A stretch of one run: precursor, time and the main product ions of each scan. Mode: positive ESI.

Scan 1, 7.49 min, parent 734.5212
[734.520 999];
[388.311 49];
[731.543 36];
[369.183 35];
[389.316 28];
[732.547 27];
[732.499 19];
[698.563 14];
[406.342 13];
[474.308 12];
[370.191 12];
[351.166 11];
[100.082 11];
[291.189 11]

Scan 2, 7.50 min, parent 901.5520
[901.550 999];
[593.274 718];
[572.240 615];
[520.244 365];
[869.526 352];
[899.539 302];
[533.253 268];
[594.277 260];
[592.270 252];
[573.245 234];
[870.530 228];
[548.278 186];
[814.508 138];
[883.545 136]

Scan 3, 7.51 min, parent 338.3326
[256.249 999];
[338.333 267];
[257.252 239];
[83.054 172];
[109.074 130];
[88.043 66];
[135.093 65];
[111.090 64];
[296.316 57];
[95.056 55];
[121.075 52];
[163.126 52]

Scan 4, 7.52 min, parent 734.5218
[734.520 999];
[388.313 67];
[731.540 38];
[732.536 33];
[731.727 25];
[535.269 24];
[369.183 23];
[389.312 21];
[731.609 19];
[474.319 17];
[506.378 16];
[421.184 15];
[577.422 15];
[101.041 14]

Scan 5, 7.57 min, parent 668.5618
[668.560 999];
[650.548 446];
[283.249 307];
[311.284 295];
[651.552 200];
[652.554 106];
[373.230 101];
[312.288 95];
[241.106 81];
[173.038 80];
[665.474 80];
[380.254 80];
[96.050 67];
[284.255 50]

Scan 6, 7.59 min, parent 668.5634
[668.562 999];
[650.553 466];
[311.284 322];
[283.252 302];
[651.556 226];
[173.038 125];
[373.225 109];
[191.052 100];
[380.248 94];
[284.256 91];
[652.558 86];
[665.520 74];
[312.288 63];
[96.051 61]

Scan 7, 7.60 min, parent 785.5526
[785.552 999];
[783.584 83];
[355.062 58];
[486.301 50];
[173.133 44];
[371.096 44];
[782.555 37];
[237.063 37];
[115.084 35];
[783.457 28];
[508.203 25];
[359.022 25];
[782.448 19];
[413.131 18]

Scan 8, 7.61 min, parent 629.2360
[462.245 999];
[167.972 662];
[463.249 290];
[627.494 190];
[464.246 115];
[169.970 58];
[168.977 50];
[626.479 43];
[430.220 43]

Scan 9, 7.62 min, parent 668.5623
[668.561 999];
[650.550 437];
[283.251 344];
[311.284 323];
[651.554 251];
[191.053 129];
[173.039 112];
[284.254 79];
[373.226 78];
[312.285 71];
[241.108 71];
[665.524 68];
[342.202 55];
[255.161 49]

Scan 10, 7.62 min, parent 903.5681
[625.267 999];
[903.567 912];
[593.273 450];
[901.548 402];
[626.271 384];
[885.555 252];
[565.242 234];
[538.254 233];
[594.282 185];
[575.263 184];
[591.219 160];
[886.556 155];
[624.258 146];
[607.254 139]

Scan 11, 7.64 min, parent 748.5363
[748.536 999];
[388.310 51];
[383.196 27];
[745.560 16];
[746.514 15];
[745.513 15];
[389.314 13];
[746.593 9];
[488.319 8];
[746.758 8];
[745.748 7];
[365.193 6];
[197.064 6];
[625.655 6]

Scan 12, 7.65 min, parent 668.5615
[668.561 999];
[650.550 397];
[651.553 280];
[311.284 266];
[283.251 260];
[173.040 92];
[373.225 84];
[191.053 77];
[241.107 75];
[443.347 53];
[652.551 51];
[342.197 45];
[665.528 45];
[666.535 42]

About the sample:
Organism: Moorena bouillonii
Instrument: impact HD
Sample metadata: shrimp association: nonshrimp; latitude and longitude as deposited: 13.44 N, 144.64 E; setting: Guam; material: cyanobacterial biomass; extract: dichloromethane-methanol (2:1)
Title: Moorena bouillonii extracts
Keywords: Cyanobacterium, Moorena bouillonii
